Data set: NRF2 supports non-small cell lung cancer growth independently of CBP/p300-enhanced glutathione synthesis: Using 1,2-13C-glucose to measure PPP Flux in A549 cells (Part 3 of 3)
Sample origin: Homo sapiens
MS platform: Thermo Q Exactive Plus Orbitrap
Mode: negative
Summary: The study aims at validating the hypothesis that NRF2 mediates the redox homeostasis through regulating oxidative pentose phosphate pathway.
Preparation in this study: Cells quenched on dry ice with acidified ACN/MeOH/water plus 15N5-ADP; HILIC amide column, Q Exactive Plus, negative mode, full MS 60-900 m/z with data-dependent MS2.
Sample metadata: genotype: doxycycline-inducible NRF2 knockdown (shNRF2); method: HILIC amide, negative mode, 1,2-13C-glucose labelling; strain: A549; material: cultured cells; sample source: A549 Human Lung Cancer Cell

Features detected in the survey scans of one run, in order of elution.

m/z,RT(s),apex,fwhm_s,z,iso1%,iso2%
158.060,58,1.4e6,2,-,-,-
216.830,58,7.2e5,4,-,-,-
428.837,58,6.1e5,5,-,-,-
281.249,58,5.5e5,6,-,-,-
125.096,58,5.0e5,3,-,-,-
105.954,58,4.6e5,6,-,-,-
438.808,58,4.3e5,4,-,-,-
311.296,58,3.3e5,17,-,-,-
126.904,58,4.5e6,4,-,-,-
123.901,58,2.9e6,6,-,-,-
215.837,58,2.3e6,3,-,-,-
207.865,58,1.8e6,4,1,5,-
147.946,58,1.7e6,5,1,5,50
304.770,58,1.2e6,3,-,-,-
306.769,58,1.0e6,3,-,-,-
236.879,58,9.0e5,4,-,-,-
426.839,58,7.5e5,5,-,-,-
185.154,58,5.1e5,58,-,-,-
269.249,58,4.6e5,60,-,-,-
395.701,58,3.4e5,2,-,-,-
240.058,58,1.8e6,2,1,13,9
294.800,58,1.3e6,3,-,-,-
292.802,58,8.9e5,3,-,-,-
323.190,58,6.7e5,2,-,-,-
241.217,58,5.5e5,8,-,-,-
296.798,58,5.4e5,3,-,-,-
132.867,58,3.8e5,3,-,-,-
435.805,58,3.5e5,4,-,-,-
61.017,59,4.7e6,1,-,-,-
339.904,59,3.0e6,7,-,-,-
224.027,59,7.8e5,2,-,-,-
61.987,59,4.4e6,3,-,-,-
213.022,59,3.5e6,3,1,12,4
91.029,59,2.4e6,1,-,-,-
217.836,59,9.7e5,3,-,-,-
309.205,59,5.1e5,2,-,-,-
269.049,59,6.3e5,3,1,12,-
207.012,60,7.7e5,3,-,-,-
119.975,60,6.3e5,5,-,-,-
89.940,60,4.8e5,8,-,-,-
61.017,60,4.9e6,3,-,-,-
181.991,60,5.5e5,3,-,-,-
255.087,60,5.4e5,4,-,-,-
195.029,60,3.8e5,4,-,-,-
179.034,60,3.6e5,3,-,-,-
61.987,60,4.8e6,3,-,-,-
155.001,60,2.1e6,20,-,-,-
215.002,60,1.3e6,3,1,10,-
198.113,60,7.6e5,2,1,10,-
199.170,60,5.7e5,9,1,15,-
96.008,60,5.6e5,4,-,-,-
138.029,60,5.5e5,1,-,-,-
91.029,60,3.0e6,2,1,5,-
65.013,60,2.6e6,32,-,-,-
132.867,60,3.9e5,8,-,-,-
128.996,61,6.7e5,4,-,-,-
185.027,61,8.9e5,4,-,-,-
107.024,61,9.6e5,4,-,-,-
138.029,61,6.2e5,1,-,-,-
401.078,61,6.1e5,7,1,24,-
121.040,61,5.2e5,3,-,-,-
347.044,61,3.6e5,5,-,-,-
255.033,61,2.1e6,3,1,12,5
127.000,61,1.0e6,9,-,-,-
144.044,61,4.7e5,2,-,-,-
152.985,61,3.3e5,4,-,-,-
155.070,61,3.3e5,7,-,-,-
160.069,61,3.2e5,4,-,-,-
165.040,62,3.1e6,2,1,4,7
166.040,62,3.9e5,2,-,-,-
99.019,62,1.1e6,1,-,-,-
225.062,62,7.5e5,2,-,-,-
137.023,62,5.7e5,2,-,-,-
283.985,62,5.7e5,3,-,-,-
159.065,62,4.1e6,4,-,-,-
121.028,62,1.2e6,3,-,-,-
134.894,62,7.9e5,6,-,-,-
122.035,62,5.2e5,6,-,-,-
106.040,62,4.8e5,3,-,-,-
269.139,62,4.1e5,5,1,17,-
249.101,62,3.3e5,10,-,-,-
248.080,63,5.9e5,3,2,28,-
123.055,63,4.0e5,60,-,-,-
418.256,63,1.7e6,3,1,19,-
187.952,63,9.0e5,4,-,-,-
137.024,63,4.3e5,1,-,-,-
109.040,63,2.2e6,2,1,7,-
415.282,63,1.9e6,3,1,24,5
447.135,63,1.0e6,3,1,22,-
391.237,63,5.8e5,3,1,20,28
189.950,63,5.0e5,4,-,-,-
323.234,63,4.5e5,3,1,23,-
221.129,63,4.0e5,4,-,-,-
153.981,63,1.2e6,2,-,-,-
99.019,64,3.0e6,3,1,3,-
200.049,64,1.6e6,2,1,9,6
293.176,64,1.5e6,3,1,21,-
228.044,64,1.0e6,2,1,12,-
85.003,64,6.9e5,4,-,-,-
291.041,64,5.2e5,2,-,-,-
312.006,64,4.4e5,2,-,-,-
136.051,64,4.0e5,3,-,-,-
92.024,64,3.4e5,3,-,-,-
84.950,64,1.9e6,4,-,-,-
95.024,64,1.1e6,4,1,7,-
174.022,64,1.0e6,3,1,9,-
96.959,64,9.6e5,4,-,-,-
325.007,64,3.2e5,2,-,-,-
82.953,64,5.0e6,3,-,-,-
157.122,64,3.7e6,3,1,10,-
167.931,64,4.8e5,5,-,-,-
84.008,65,1.0e6,2,1,5,-
180.033,65,4.3e5,3,-,-,-
127.050,65,3.4e5,4,-,-,-
116.933,66,4.2e6,2,-,-,-
123.901,66,1.6e6,3,-,-,-
143.070,66,6.3e5,5,-,-,-
248.845,66,3.3e5,4,-,-,-
97.039,66,3.4e6,1,1,5,-
589.382,66,8.1e5,5,1,32,-
179.034,66,3.7e5,3,-,-,-
134.894,66,1.8e6,1,-,-,-
297.147,66,5.4e5,3,-,-,-
116.933,67,4.6e6,1,-,-,-
204.981,67,4.0e5,5,-,-,-
401.266,67,4.8e6,2,1,21,3
134.894,67,2.4e6,2,-,-,-
170.118,67,1.6e6,3,1,11,-
136.891,67,7.5e5,2,-,-,-
195.953,67,4.7e5,2,-,-,-
221.082,67,3.9e5,3,-,-,-
148.906,67,3.4e5,5,-,-,-
249.099,67,3.2e5,3,-,-,-
161.913,67,4.9e6,2,-,-,-
453.228,67,1.7e6,2,1,23,-
128.941,67,9.6e5,3,-,-,-
71.013,67,9.4e5,4,-,-,-
162.913,67,5.4e5,2,-,-,-
85.028,67,4.8e5,6,-,-,-
243.899,67,3.8e5,2,-,-,-
386.230,67,3.5e5,2,-,-,-
115.003,68,4.3e6,4,1,8,4
123.901,68,1.8e6,2,-,-,-
129.018,68,1.7e6,4,1,7,-
182.045,68,6.7e5,3,-,-,-
115.920,68,5.0e5,2,-,-,-
248.894,68,4.6e5,2,-,-,-
129.055,68,1.1e6,1,-,-,-
69.008,68,7.3e5,3,-,-,-
233.114,68,5.0e5,2,-,-,-
319.126,68,3.8e5,2,-,-,-
148.906,68,3.6e5,2,-,-,-
116.933,68,5.0e6,4,-,-,-
353.049,68,1.3e6,3,1,22,-
157.941,68,5.5e5,2,-,-,-
200.129,68,3.4e5,3,-,-,-
213.124,69,2.6e6,2,1,11,-
68.013,69,1.9e6,2,-,-,-
406.256,69,7.7e5,2,1,25,-
562.874,69,5.6e5,7,-,-,-
196.062,69,4.9e5,3,-,-,-
239.032,69,4.3e5,2,-,-,-
390.225,69,5.2e6,2,1,17,3
123.901,69,2.3e6,1,-,-,-
387.250,69,1.1e6,3,1,23,-
187.133,69,3.3e5,6,-,-,-
560.876,70,1.2e6,7,1,7,-
199.133,70,3.6e5,5,-,-,-
130.058,70,4.2e6,1,1,3,-
123.046,70,1.2e6,1,-,-,-
575.367,70,4.8e6,2,1,31,6
722.514,70,8.7e5,2,1,46,29
150.920,70,7.5e5,4,-,-,-
437.802,70,5.9e5,6,-,-,-
408.235,70,5.1e5,2,-,-,-
428.837,70,4.6e5,6,-,-,-
818.593,70,7.1e5,3,1,65,43
572.392,70,4.8e5,2,1,38,-
426.839,70,4.5e5,6,-,-,-
256.119,71,1.0e6,5,1,17,-
766.541,71,3.9e5,3,1,59,-
152.918,71,3.6e5,4,-,-,-
346.872,71,1.6e6,4,-,-,-
303.765,71,3.8e5,6,-,-,-
348.870,71,1.2e6,4,-,-,-
447.282,71,9.4e5,2,1,21,-
376.209,71,5.0e5,2,1,18,-
790.562,71,4.0e5,3,1,51,-
211.058,71,3.9e5,3,-,-,-
447.246,71,1.8e6,2,1,23,7
217.988,71,4.3e5,3,-,-,-
95.951,72,8.2e5,2,-,-,-
101.060,72,6.6e5,5,-,-,-
112.954,72,5.5e5,2,-,-,-
577.383,72,5.2e5,2,1,39,-
168.102,72,5.0e5,2,-,-,-
263.046,72,3.7e5,2,-,-,-
61.017,72,4.6e6,1,-,-,-
200.049,72,8.9e5,2,1,11,-
561.351,72,1.0e6,2,1,27,-
